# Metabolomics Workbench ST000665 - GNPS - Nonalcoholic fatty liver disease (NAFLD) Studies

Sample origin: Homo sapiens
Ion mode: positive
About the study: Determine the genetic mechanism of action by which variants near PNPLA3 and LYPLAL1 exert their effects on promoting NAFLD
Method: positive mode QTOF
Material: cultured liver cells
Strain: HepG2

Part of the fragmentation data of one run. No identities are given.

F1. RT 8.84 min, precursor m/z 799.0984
    [217.0177 65.1]
    [411.0457 100.0]
    [587.0599 5.4]
    [605.0725 35.0]
    [799.0996 18.5]

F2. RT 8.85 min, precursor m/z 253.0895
    [59.0631 45.9]
    [116.9685 79.1]
    [134.9786 7.9]
    [195.0362 100.0]
    [253.0887 9.5]

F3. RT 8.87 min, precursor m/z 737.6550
    [59.0619 11.4]
    [264.2683 6.0]
    [522.6075 2.3]
    [614.6154 1.8]
    [620.6314 9.6]
    [632.6346 28.1]
    [638.6396 17.2]
    [650.6419 14.4]
    [702.5769 3.6]
    [720.5227 1.3]
    [737.6497 100.0]

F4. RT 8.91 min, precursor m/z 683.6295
    [59.0621 78.4]
    [383.3162 33.0]
    [384.3144 59.2]
    [385.3455 15.9]
    [386.3503 25.2]
    [409.3295 35.7]
    [410.3331 41.4]
    [577.5225 15.4]
    [578.5231 100.0]
    [638.6405 25.8]
    [665.6580 23.3]
    [666.4534 14.4]
    [673.6425 22.7]
    [681.4741 17.5]

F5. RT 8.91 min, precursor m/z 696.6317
    [264.2700 10.8]
    [265.2738 6.9]
    [339.2894 7.2]
    [340.2934 12.5]
    [341.2931 7.4]
    [396.3567 13.7]
    [397.3574 10.0]
    [425.3818 7.0]
    [615.6285 6.3]
    [633.6368 54.8]
    [651.6442 23.3]
    [661.6010 65.3]
    [679.5978 10.5]
    [696.6404 100.0]

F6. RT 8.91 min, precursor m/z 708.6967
    [59.0633 33.3]
    [264.2696 2.8]
    [409.3310 2.4]
    [632.6332 10.5]
    [650.6436 2.5]
    [706.4256 1.6]
    [708.6937 100.0]

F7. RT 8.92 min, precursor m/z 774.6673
    [184.0723 16.4]
    [548.5779 5.2]
    [580.6371 100.0]

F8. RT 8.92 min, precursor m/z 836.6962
    [184.0721 4.2]
    [521.4520 3.6]
    [537.4485 5.1]
    [547.4694 10.5]
    [549.4892 15.4]
    [563.4631 7.7]
    [565.4803 8.9]
    [591.4952 6.6]
    [672.6291 9.1]
    [759.5729 5.1]
    [776.6042 5.5]
    [777.5963 7.3]
    [801.6854 6.2]
    [836.7028 100.0]

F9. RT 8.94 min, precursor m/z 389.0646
    [116.9684 30.7]
    [134.9791 4.4]
    [195.0362 100.0]
    [371.0544 17.6]
    [389.0656 5.1]

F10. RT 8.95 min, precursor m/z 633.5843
    [252.2671 10.0]
    [253.2710 7.5]
    [264.2684 100.0]
    [265.2713 74.1]
    [282.2791 16.2]
    [283.2822 11.9]
    [603.6215 11.4]
    [615.6243 38.3]

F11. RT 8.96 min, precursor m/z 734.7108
    [59.0626 10.0]
    [184.0731 24.7]
    [185.0779 2.1]
    [186.0760 1.1]
    [268.2972 1.1]
    [463.3744 1.2]
    [491.4107 1.6]
    [519.4405 1.1]
    [549.4857 1.6]
    [633.6312 1.8]
    [635.6538 4.9]
    [658.6501 4.3]
    [699.6324 2.5]
    [734.7086 100.0]

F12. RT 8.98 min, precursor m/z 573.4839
    [81.0749 1.1]
    [95.0840 1.3]
    [109.1047 1.6]
    [116.9678 1.1]
    [193.2102 1.2]
    [195.0359 10.7]
    [237.0830 1.9]
    [245.2258 2.0]
    [263.2317 1.4]
    [538.4944 1.9]
    [550.6053 3.2]
    [550.6299 7.2]
    [556.4282 2.0]
    [573.4850 100.0]

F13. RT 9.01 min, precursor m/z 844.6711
    [116.9677 3.2]
    [184.0734 14.2]
    [195.0363 58.7]
    [844.6807 100.0]

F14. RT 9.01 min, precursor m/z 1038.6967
    [195.0361 54.4]
    [371.0544 72.7]
    [389.0651 100.0]
    [844.6801 31.6]
    [844.7247 12.9]
    [985.7443 5.7]
    [1003.7618 4.2]
    [1038.6962 8.4]

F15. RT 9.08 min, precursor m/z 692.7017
    [59.0627 12.9]
    [279.2852 1.8]
    [577.5161 30.1]
    [593.6003 1.7]
    [634.6406 4.5]
    [647.4584 1.3]
    [674.6738 6.7]
    [675.4962 1.2]
    [692.6998 100.0]

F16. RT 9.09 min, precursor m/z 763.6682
    [59.0629 11.0]
    [184.0733 4.8]
    [264.2678 2.6]
    [278.2839 8.1]
    [578.5193 1.9]
    [628.6395 4.7]
    [646.6472 46.6]
    [658.6448 2.5]
    [664.6567 14.0]
    [763.6637 100.0]

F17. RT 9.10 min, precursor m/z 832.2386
    [184.0743 10.0]
    [185.0793 1.7]
    [221.0846 2.8]
    [281.0505 7.9]
    [295.1094 1.8]
    [299.0632 1.9]
    [341.0161 2.1]
    [355.0668 22.2]
    [429.0912 4.6]
    [503.0983 4.2]
    [577.1311 3.0]
    [690.6437 7.9]
    [691.6473 5.9]
    [832.2353 100.0]

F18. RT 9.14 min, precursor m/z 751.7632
    [284.2950 5.0]
    [634.6443 49.8]
    [646.6476 26.0]
    [652.6594 100.0]
    [664.6563 7.3]
    [751.7615 24.5]

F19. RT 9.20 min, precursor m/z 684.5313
    [161.0955 21.6]
    [203.1066 30.2]
    [383.3148 17.0]
    [411.3451 69.9]
    [439.3744 16.1]
    [467.4076 10.8]
    [473.3969 36.0]
    [523.4728 10.9]
    [529.4591 100.0]
    [545.4567 21.6]
    [551.5004 47.0]
    [579.5316 10.7]
    [649.5953 12.0]
    [684.5283 11.1]

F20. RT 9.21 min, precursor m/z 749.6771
    [59.0622 28.9]
    [177.1610 14.0]
    [184.0723 50.2]
    [217.0150 14.5]
    [424.3634 44.5]
    [495.4904 27.5]
    [513.4810 11.2]
    [521.5057 16.9]
    [630.5488 18.6]
    [632.6304 43.0]
    [650.6584 100.0]
    [714.6409 9.9]
    [731.6848 16.7]
    [732.6270 13.4]

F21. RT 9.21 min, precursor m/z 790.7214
    [59.0638 5.2]
    [100.1123 10.4]
    [184.0729 100.0]
    [185.0759 14.4]
    [186.0803 6.4]
    [195.0339 11.5]
    [354.4083 9.6]
    [605.5494 84.0]
    [649.5120 41.1]
    [673.6659 7.0]
    [732.5505 89.7]
    [747.4957 14.2]
    [773.7010 7.5]
    [788.0735 5.7]

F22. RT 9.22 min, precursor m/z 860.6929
    [184.0735 38.0]
    [195.0352 100.0]
    [313.2737 18.2]
    [547.4688 17.9]
    [549.4838 21.6]
    [561.4462 33.0]
    [575.5020 43.3]
    [587.4582 17.3]
    [589.4805 43.0]
    [615.4844 16.6]
    [675.6159 22.1]
    [761.5881 19.7]
    [843.6848 19.6]
    [843.7200 39.3]

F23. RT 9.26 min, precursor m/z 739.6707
    [59.0642 13.0]
    [493.4199 4.9]
    [652.6622 6.5]
    [680.6160 100.0]
    [681.6213 19.3]
    [704.5797 11.3]

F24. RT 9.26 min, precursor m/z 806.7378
    [100.1127 31.8]
    [184.0742 30.1]
    [195.0335 18.7]
    [343.2574 15.5]
    [422.3229 10.2]
    [507.4559 8.5]
    [521.4468 16.6]
    [547.4658 7.6]
    [623.4954 11.8]
    [680.6180 7.9]
    [702.6017 100.0]
    [747.4860 14.9]
    [771.6615 10.3]
    [789.6967 16.3]

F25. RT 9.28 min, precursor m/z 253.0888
    [59.0633 45.3]
    [116.9685 74.6]
    [134.9787 5.7]
    [195.0364 100.0]
    [253.0888 10.5]

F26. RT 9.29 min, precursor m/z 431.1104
    [116.9681 18.4]
    [195.0361 71.3]
    [237.0832 100.0]
    [431.1152 6.9]

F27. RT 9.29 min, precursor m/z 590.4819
    [116.9687 4.4]
    [195.0361 39.6]
    [237.0826 100.0]
    [354.4076 37.5]
    [564.6107 4.1]
    [590.4828 25.0]

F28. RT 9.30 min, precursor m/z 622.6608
    [59.0630 11.5]
    [254.2855 3.2]
    [272.2986 1.5]
    [282.3176 1.1]
    [312.3213 1.0]
    [354.4102 4.0]
    [542.4222 1.7]
    [564.5497 1.1]
    [564.6016 18.6]
    [604.6001 2.6]
    [604.6361 8.3]
    [604.6880 1.1]
    [605.5989 3.2]
    [622.6554 100.0]

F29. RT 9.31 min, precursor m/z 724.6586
    [339.2886 11.5]
    [340.2928 19.8]
    [341.2959 9.6]
    [423.3834 8.4]
    [424.3864 21.2]
    [425.3876 20.5]
    [451.4087 4.0]
    [452.4135 4.1]
    [453.4138 5.0]
    [689.6317 100.0]
    [707.6432 16.1]
    [724.6671 71.0]

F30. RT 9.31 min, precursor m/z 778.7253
    [100.1125 21.0]
    [221.0461 12.0]
    [292.2981 7.9]
    [473.3286 15.2]
    [660.6537 5.9]
    [661.6675 58.3]
    [679.6747 17.6]
    [696.5827 4.0]
    [718.5629 4.1]
    [725.6079 5.4]
    [743.6160 44.0]
    [761.6104 4.4]
    [761.6379 8.4]
    [778.7205 100.0]
